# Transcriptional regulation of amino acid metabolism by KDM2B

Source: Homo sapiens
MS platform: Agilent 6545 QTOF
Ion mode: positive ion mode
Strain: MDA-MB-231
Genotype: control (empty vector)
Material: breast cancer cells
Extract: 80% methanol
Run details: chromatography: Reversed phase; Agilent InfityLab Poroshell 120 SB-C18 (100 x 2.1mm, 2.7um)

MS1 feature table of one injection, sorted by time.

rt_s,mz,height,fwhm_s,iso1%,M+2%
66,202.1911,3.6e5,10,-,-
67,186.9114,1.5e6,3,-,-
67,84.0813,1.3e6,7,-,-
67,124.9375,1.0e6,3,-,-
67,182.9018,7.4e5,3,-,-
67,144.9523,6.9e5,2,-,-
67,166.9342,5.8e5,3,-,-
67,236.0712,2.2e5,5,-,-
68,202.9034,9.4e5,7,-,-
68,304.8259,6.2e5,2,-,-
68,219.9231,1.8e5,4,-,-
70,706.5253,4.0e5,4,-,-
70,156.8773,1.6e6,4,-,-
70,452.7513,1.6e6,4,-,-
70,472.6936,1.4e6,5,-,-
70,568.6688,1.4e6,3,-,-
70,496.6862,1.4e6,3,-,-
70,354.7787,1.4e6,6,-,-
70,502.6776,1.3e6,3,-,-
70,336.8328,1.3e6,3,-,-
70,114.8928,1.2e6,4,-,-
70,574.6348,1.2e6,5,-,-
70,414.7352,1.2e6,5,-,-
70,530.6519,1.0e6,4,-,-
70,512.6814,1.0e6,5,-,-
70,618.5957,1.0e6,3,-,-
70,614.6013,9.9e5,3,-,-
70,474.6908,9.3e5,5,-,-
70,288.7685,9.2e5,3,-,-
70,626.6261,8.0e5,3,-,-
70,674.5574,7.5e5,3,-,-
70,684.5832,7.4e5,2,-,-
70,792.4727,7.4e5,3,-,-
70,622.5433,7.3e5,3,-,-
70,734.5110,7.1e5,3,-,-
70,590.6088,7.0e5,4,-,-
70,286.7706,7.0e5,3,-,-
70,410.7665,7.0e5,3,-,-
70,732.5153,6.6e5,3,-,-
70,630.5956,6.5e5,5,-,-
70,794.4659,6.4e5,3,-,-
70,790.4729,6.3e5,3,-,-
70,672.5590,6.2e5,3,-,-
70,676.5529,6.2e5,3,-,-
70,588.6111,6.2e5,4,-,-
70,690.5537,5.9e5,5,-,-
70,97.7307,5.8e5,3,-,-
70,744.5417,5.7e5,2,-,-
70,404.6860,5.1e5,4,-,-
70,100.9172,4.9e5,4,-,-
70,612.6048,4.9e5,3,-,-
70,646.5707,4.7e5,4,-,-
70,802.5006,4.4e5,2,-,-
70,580.6692,4.4e5,4,-,-
70,686.5825,4.3e5,2,-,-
70,704.5303,4.2e5,3,-,-
70,346.7264,4.2e5,3,-,-
70,678.5501,4.1e5,3,-,-
70,688.5562,4.1e5,4,-,-
70,742.5422,4.1e5,3,-,-
70,736.5089,3.8e5,3,-,-
70,170.8539,3.8e5,3,-,-
70,808.4451,3.6e5,3,-,-
70,462.6439,3.6e5,3,-,-
70,540.6813,3.5e5,3,-,-
70,592.6048,3.5e5,3,-,-
70,534.6452,3.4e5,3,-,-
70,730.5174,3.4e5,3,-,-
70,764.4832,3.3e5,3,-,-
70,542.6779,2.6e5,3,-,-
70,111.0894,2.5e5,5,-,-
70,116.8910,2.4e5,3,-,-
70,230.8099,2.4e5,3,-,-
70,228.8125,2.1e5,3,-,-
70,484.7200,1.7e5,3,-,-
71,298.8180,1.5e6,6,-,-
71,350.8100,1.5e6,3,-,-
71,510.7093,1.4e6,3,-,-
71,234.8932,1.4e6,3,-,-
71,506.6254,1.4e6,4,-,-
71,356.7757,1.3e6,5,-,-
71,572.6377,1.2e6,5,-,-
71,560.6359,1.2e6,3,-,-
71,486.6570,1.1e6,4,-,-
71,616.5970,1.1e6,3,-,-
71,412.7377,8.4e5,5,-,-
71,554.6462,7.9e5,3,-,-
71,532.6487,7.9e5,5,-,-
71,470.6969,7.4e5,5,-,-
71,251.1596,7.2e5,2,-,-
71,416.7320,6.4e5,3,-,-
71,640.6263,5.9e5,3,-,-
71,620.5460,4.9e5,3,-,-
71,358.7732,4.7e5,3,-,-
71,648.5668,3.8e5,4,-,-
71,245.2330,3.8e5,3,-,-
71,788.4737,3.6e5,3,-,-
71,98.0215,3.5e5,3,-,-
71,818.4733,2.7e5,3,-,-
71,670.5640,2.6e5,4,-,-
